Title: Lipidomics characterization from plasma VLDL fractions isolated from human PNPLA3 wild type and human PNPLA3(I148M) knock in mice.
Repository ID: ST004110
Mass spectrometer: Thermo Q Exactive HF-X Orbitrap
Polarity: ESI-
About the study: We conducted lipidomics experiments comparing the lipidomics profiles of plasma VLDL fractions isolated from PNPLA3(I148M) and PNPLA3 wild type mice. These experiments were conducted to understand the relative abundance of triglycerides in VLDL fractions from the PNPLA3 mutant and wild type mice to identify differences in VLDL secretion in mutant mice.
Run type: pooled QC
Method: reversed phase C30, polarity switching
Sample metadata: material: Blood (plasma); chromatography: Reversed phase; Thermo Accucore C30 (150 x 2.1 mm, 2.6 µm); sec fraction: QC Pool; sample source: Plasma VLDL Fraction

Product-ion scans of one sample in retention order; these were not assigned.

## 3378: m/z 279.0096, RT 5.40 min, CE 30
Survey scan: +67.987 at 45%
# mass/charge|rel_int
61.9164|6
122.1638|6
128.0092|100
210.9019|69
210.9151|11
232.9242|13

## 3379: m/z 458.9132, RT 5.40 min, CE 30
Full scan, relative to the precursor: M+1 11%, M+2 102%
# mass/charge|rel_int
91.9903|91
98.0879|87
99.0457|93
111.1353|93
183.1220|86
311.0623|82
412.3698|100

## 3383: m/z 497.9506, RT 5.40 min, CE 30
# mass/charge|rel_int
61.9873|100
77.0737|38
78.8891|41
87.0574|39
138.0261|36
168.0374|43
204.8038|42
221.8298|41
356.9219|41
450.4645|46

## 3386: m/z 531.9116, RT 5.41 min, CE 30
# mass/charge|rel_int
61.9873|100
100.1351|34
149.0858|34
267.0127|41
510.5429|35
517.8798|44

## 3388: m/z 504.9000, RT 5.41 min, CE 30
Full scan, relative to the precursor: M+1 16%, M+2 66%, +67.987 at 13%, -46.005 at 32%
# mass/charge|rel_int
95.1078|91
160.1316|75
283.2625|92
342.7832|86
431.0392|97
502.8997|100

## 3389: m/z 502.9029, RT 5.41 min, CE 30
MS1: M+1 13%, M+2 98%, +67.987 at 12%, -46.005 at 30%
# mass/charge|rel_int
50.9629|82
57.9888|89
78.0835|95
178.0919|82
294.2991|87
371.9931|86
382.1024|89
422.2794|100
480.4415|94
500.3255|91

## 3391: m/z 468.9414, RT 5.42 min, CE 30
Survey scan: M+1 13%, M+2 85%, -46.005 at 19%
# mass/charge|rel_int
67.9921|10
93.0065|11
173.8564|11
210.2057|13
210.2223|81
210.2337|100
210.2469|14
210.8165|29
210.8395|12
260.7945|11

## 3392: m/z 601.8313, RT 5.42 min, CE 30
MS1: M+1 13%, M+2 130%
# mass/charge|rel_int
61.9873|15
98.1076|8
126.0056|8
210.8111|100
234.8775|8
263.7978|8
299.7969|9
383.4635|8
485.5065|9
531.1027|8

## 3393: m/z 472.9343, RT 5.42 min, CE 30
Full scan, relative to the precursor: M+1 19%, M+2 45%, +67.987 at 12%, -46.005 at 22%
# mass/charge|rel_int
56.0537|12
70.9949|13
88.9074|12
123.0420|12
126.8544|12
210.9036|100
210.9166|59
383.8729|14
408.2364|14
419.1983|14

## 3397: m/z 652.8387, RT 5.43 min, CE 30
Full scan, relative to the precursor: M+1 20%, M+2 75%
# mass/charge|rel_int
100.9324|57
115.9198|100
158.9745|66
175.8648|18
191.1576|22
201.8897|20
291.9234|19
335.9642|20
424.3262|19
597.3123|19

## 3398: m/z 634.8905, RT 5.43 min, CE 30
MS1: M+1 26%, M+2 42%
# mass/charge|rel_int
72.0727|26
100.9326|50
115.9197|100
127.1419|31
154.0340|33
158.9747|77
232.0319|31
293.2692|28
420.2273|28

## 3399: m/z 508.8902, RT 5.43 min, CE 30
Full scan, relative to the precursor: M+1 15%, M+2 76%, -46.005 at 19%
# mass/charge|rel_int
118.1300|83
171.8694|85
185.1731|75
350.7384|100
432.0598|84

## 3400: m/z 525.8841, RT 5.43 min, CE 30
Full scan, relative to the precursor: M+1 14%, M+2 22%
# mass/charge|rel_int
52.8971|66
61.9872|100
97.0506|71
162.1595|87
165.0204|75
491.1591|72

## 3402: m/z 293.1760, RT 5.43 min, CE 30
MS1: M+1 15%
# mass/charge|rel_int
86.9710|16
129.9105|16
153.0899|18
212.7608|51
219.7746|16
220.1469|20
221.1543|89
236.1050|100
274.8817|32
293.1796|55

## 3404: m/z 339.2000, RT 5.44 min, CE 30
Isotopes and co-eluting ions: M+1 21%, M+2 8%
# mass/charge|rel_int
66.0013|4
100.0412|4
151.9414|3
162.1722|4
210.2336|6
210.2433|41
210.2551|19
212.0609|5
212.0681|5
339.1998|100

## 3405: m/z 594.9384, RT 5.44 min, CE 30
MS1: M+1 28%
# mass/charge|rel_int
61.9874|94
71.9176|79
139.1742|83
219.0750|91
235.0527|100
363.2002|77
438.8835|84

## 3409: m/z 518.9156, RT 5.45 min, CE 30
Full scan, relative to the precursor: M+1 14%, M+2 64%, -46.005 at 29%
# mass/charge|rel_int
83.8711|82
124.0473|83
128.0673|79
142.1420|88
159.1743|85
188.0764|100
218.7986|85
333.2327|83
421.6743|89

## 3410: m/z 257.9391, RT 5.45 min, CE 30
# mass/charge|rel_int
59.9689|4
63.9191|4
64.0042|3
66.0759|5
128.0090|8
214.0658|4
257.9390|100

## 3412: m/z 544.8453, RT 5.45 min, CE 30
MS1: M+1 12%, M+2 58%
# mass/charge|rel_int
54.2070|34
88.6440|31
91.8321|33
162.1632|32
198.6574|31
214.4946|100
214.5068|62
291.5345|36
381.2572|37
386.1656|31

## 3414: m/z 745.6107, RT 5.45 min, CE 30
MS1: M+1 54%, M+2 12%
# mass/charge|rel_int
58.0662|9
93.9190|10
124.9967|9
210.2343|100
210.2475|53
212.2143|10
259.9436|10
327.1177|10
386.8658|12
699.6100|15

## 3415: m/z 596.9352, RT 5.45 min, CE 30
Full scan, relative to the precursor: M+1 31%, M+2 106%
# mass/charge|rel_int
53.0559|54
54.0511|48
98.1316|58
115.9199|100
302.7117|51
375.4175|55
416.4751|53

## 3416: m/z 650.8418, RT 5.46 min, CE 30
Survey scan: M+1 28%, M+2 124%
# mass/charge|rel_int
100.9325|67
115.9197|100
158.9746|52
172.0302|32
246.8760|30
406.0667|32
439.1712|29
568.5275|37
600.9549|33
601.0107|34

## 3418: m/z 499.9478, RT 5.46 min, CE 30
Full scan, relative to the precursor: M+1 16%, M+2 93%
# mass/charge|rel_int
61.9873|49
85.1011|11
162.1519|13
210.1856|100
210.1984|76
210.2058|22
282.2012|12
298.2932|11
322.8996|14
376.7239|14

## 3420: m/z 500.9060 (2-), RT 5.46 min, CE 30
# mass/charge|rel_int
93.6465|25
123.0175|29
147.4920|25
153.1580|27
162.1445|26
214.4948|55
214.5063|100
326.4424|26
364.8587|27
536.9179|27

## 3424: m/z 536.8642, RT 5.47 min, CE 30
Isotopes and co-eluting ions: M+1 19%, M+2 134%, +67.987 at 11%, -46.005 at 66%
# mass/charge|rel_int
61.9875|86
62.0921|100
78.0390|84
259.0824|94
376.8334|93

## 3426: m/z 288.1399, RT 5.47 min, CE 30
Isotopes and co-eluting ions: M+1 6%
# mass/charge|rel_int
68.0795|27
110.9282|31
147.9758|27
162.1430|29
223.8315|27
245.0849|100
252.1562|31

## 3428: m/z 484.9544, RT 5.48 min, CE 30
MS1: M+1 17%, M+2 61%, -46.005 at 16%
# mass/charge|rel_int
66.9282|14
75.0546|16
155.0609|16
159.1022|15
210.7526|100
311.8708|16
319.2910|18

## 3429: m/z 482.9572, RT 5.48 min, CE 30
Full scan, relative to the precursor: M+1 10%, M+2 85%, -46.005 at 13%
# mass/charge|rel_int
65.6425|8
71.3915|8
100.2825|8
111.9895|9
112.6505|8
116.4435|9
210.4441|20
210.4563|100
302.5931|20
440.0410|9

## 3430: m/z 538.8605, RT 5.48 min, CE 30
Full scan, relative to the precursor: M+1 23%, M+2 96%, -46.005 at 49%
# mass/charge|rel_int
51.0304|73
78.9179|98
111.0021|77
235.0519|77
432.4981|86
464.9031|74
534.0220|100

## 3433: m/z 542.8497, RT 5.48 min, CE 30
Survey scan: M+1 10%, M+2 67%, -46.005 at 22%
# mass/charge|rel_int
93.0639|79
148.0871|82
150.9781|88
233.0261|100

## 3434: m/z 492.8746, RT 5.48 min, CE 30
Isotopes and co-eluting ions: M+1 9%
# mass/charge|rel_int
119.1158|6
127.0054|7
180.9317|7
210.2616|100
220.9724|7
388.7729|7
435.2851|7
446.8588|8

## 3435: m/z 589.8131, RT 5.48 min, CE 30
# mass/charge|rel_int
61.9872|100
78.0134|32
115.8411|31
156.1596|34
162.1265|33
165.8754|33
242.8954|30
273.3247|35
409.2027|34
570.7113|31

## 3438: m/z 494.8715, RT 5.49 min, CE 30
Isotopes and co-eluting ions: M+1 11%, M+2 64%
# mass/charge|rel_int
55.0124|76
73.9753|85
102.9957|90
134.1494|90
422.7560|100

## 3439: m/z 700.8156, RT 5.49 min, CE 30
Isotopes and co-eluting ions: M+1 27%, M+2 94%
# mass/charge|rel_int
100.9328|14
115.9196|15
126.0377|6
158.9747|14
210.2311|100
418.7076|6
657.8667|6

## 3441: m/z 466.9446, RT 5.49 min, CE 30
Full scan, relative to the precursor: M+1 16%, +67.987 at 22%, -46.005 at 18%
# mass/charge|rel_int
149.1610|98
162.0979|100
284.8985|92
423.4228|88
431.0153|92

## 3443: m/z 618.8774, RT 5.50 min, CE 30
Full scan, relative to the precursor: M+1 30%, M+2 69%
# mass/charge|rel_int
100.9326|21
115.9196|17
142.1072|11
158.9746|16
210.1847|61
210.1972|100
287.7912|11
293.3467|10
421.9620|9
486.5679|10

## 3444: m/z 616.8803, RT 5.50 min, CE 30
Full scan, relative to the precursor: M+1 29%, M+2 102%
# mass/charge|rel_int
91.9881|69
115.9199|100
150.9104|76
154.0680|68
158.9750|86
208.0742|80
509.8868|81

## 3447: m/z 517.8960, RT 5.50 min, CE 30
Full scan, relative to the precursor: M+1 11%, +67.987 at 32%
# mass/charge|rel_int
61.9873|100
74.4320|25
95.5446|30
99.1730|25
112.4743|25
153.6725|30
167.9786|26
214.4977|78
252.4335|29
302.5955|34

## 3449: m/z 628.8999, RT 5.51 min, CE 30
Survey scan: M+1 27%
# mass/charge|rel_int
101.0126|75
101.0780|76
115.9197|91
127.9963|84
139.8386|79
152.1721|89
203.2038|81
307.8207|100
313.7865|90
452.7687|89

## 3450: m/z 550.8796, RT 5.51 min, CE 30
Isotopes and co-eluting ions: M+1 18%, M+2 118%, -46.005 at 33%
# mass/charge|rel_int
52.0362|73
52.9233|73
59.9320|77
102.1279|76
130.8688|73
148.1379|81
162.0771|82
173.2148|70
198.9653|74
313.0312|100

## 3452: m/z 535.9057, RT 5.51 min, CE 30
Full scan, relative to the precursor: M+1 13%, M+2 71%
# mass/charge|rel_int
50.0056|13
52.9713|13
61.9873|100
73.8982|14
245.0743|15
280.3373|16
460.2821|18
530.8721|16

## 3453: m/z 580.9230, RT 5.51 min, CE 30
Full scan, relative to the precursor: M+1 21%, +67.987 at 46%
# mass/charge|rel_int
85.0605|83
127.9876|100
174.0644|77
196.8133|80

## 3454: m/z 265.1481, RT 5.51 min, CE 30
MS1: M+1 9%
# mass/charge|rel_int
96.9589|17
104.1129|8
137.0310|9
141.0496|8
168.8928|10
200.1215|7
207.9812|9
265.1479|100

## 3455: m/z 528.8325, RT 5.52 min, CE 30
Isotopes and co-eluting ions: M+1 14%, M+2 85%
# mass/charge|rel_int
92.0743|80
98.9458|88
106.1304|80
162.0751|95
232.8707|90
268.1584|86
286.8965|79
310.3444|97
405.0729|100
490.3894|79

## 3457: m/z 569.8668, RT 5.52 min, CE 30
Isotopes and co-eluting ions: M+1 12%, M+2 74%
# mass/charge|rel_int
61.9872|85
210.1596|16
210.1681|14
210.1764|100
210.1877|84
210.2009|35
210.2186|13
210.2681|15
341.2255|13
478.1418|12

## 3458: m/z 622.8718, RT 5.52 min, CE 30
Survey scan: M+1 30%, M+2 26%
# mass/charge|rel_int
80.0569|86
167.1172|80
216.0792|88
552.8732|100

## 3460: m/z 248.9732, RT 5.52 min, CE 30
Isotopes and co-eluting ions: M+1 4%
# mass/charge|rel_int
248.9428|1
248.9731|100
249.0035|1
249.0500|1

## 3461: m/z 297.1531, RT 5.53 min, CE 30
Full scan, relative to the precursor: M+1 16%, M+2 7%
# mass/charge|rel_int
77.9286|2
172.1388|3
235.9324|2
297.1529|100

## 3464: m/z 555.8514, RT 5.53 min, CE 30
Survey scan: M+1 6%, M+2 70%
# mass/charge|rel_int
52.0805|26
56.0406|32
61.9873|100
76.0342|25
139.8608|25
145.0132|27
146.0584|26
150.9195|31
357.2445|29
454.7049|29

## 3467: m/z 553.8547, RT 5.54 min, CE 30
# mass/charge|rel_int
61.9873|100
84.8658|30
167.1950|29
221.0088|28
221.1967|27
226.2143|28
307.2268|31
504.0336|31

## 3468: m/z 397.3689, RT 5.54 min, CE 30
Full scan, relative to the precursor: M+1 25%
# mass/charge|rel_int
52.9973|28
59.0128|68
111.9212|22
192.8188|25
214.1712|100
214.1840|47
397.3686|36

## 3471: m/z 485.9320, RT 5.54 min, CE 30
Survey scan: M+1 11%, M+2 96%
# mass/charge|rel_int
50.0308|23
52.0648|15
61.9873|100
91.8737|19
117.9925|16
137.8677|15
145.0394|16
214.8783|17
282.1682|18
288.2318|19

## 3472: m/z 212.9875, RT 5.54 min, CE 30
# mass/charge|rel_int
66.0897|4
68.9946|8
112.9846|23
118.9234|9
128.0092|100
128.8348|4
130.0361|4
168.9888|38
180.9063|7

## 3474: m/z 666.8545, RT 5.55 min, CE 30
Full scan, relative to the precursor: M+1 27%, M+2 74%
# mass/charge|rel_int
54.0395|21
100.9324|46
115.9197|100
158.9747|59
320.7551|21
517.4581|24
615.0143|18
626.9484|20

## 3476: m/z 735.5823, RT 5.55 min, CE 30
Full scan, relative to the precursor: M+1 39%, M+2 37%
# mass/charge|rel_int
64.0494|77
162.1048|90
198.0672|79
574.8940|100

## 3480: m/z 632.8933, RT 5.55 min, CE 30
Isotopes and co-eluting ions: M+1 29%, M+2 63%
# mass/charge|rel_int
59.9078|11
100.9324|12
115.9198|16
120.9885|11
158.9746|14
210.1552|100
210.1678|54
210.1740|17
262.0557|10
604.0538|12

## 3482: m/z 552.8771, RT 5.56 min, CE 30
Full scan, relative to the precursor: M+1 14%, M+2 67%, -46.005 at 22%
# mass/charge|rel_int
57.9158|83
139.9977|82
347.8417|100
350.3637|93
372.0574|96
549.1168|94

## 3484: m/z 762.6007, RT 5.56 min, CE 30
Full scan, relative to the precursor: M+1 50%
# mass/charge|rel_int
55.0274|6
61.9873|100
78.0387|6
83.0834|6
145.0679|7
162.1009|7
699.3204|7

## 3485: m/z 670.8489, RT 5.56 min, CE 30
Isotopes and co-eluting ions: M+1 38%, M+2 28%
# mass/charge|rel_int
64.0794|52
100.9326|100
115.9194|74
125.9384|47
158.9747|77
215.8273|48
232.0509|45
415.0824|46
442.3402|45
630.3726|56

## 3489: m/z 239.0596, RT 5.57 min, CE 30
# mass/charge|rel_int
112.9541|11
162.1045|10
195.1383|27
223.0282|100
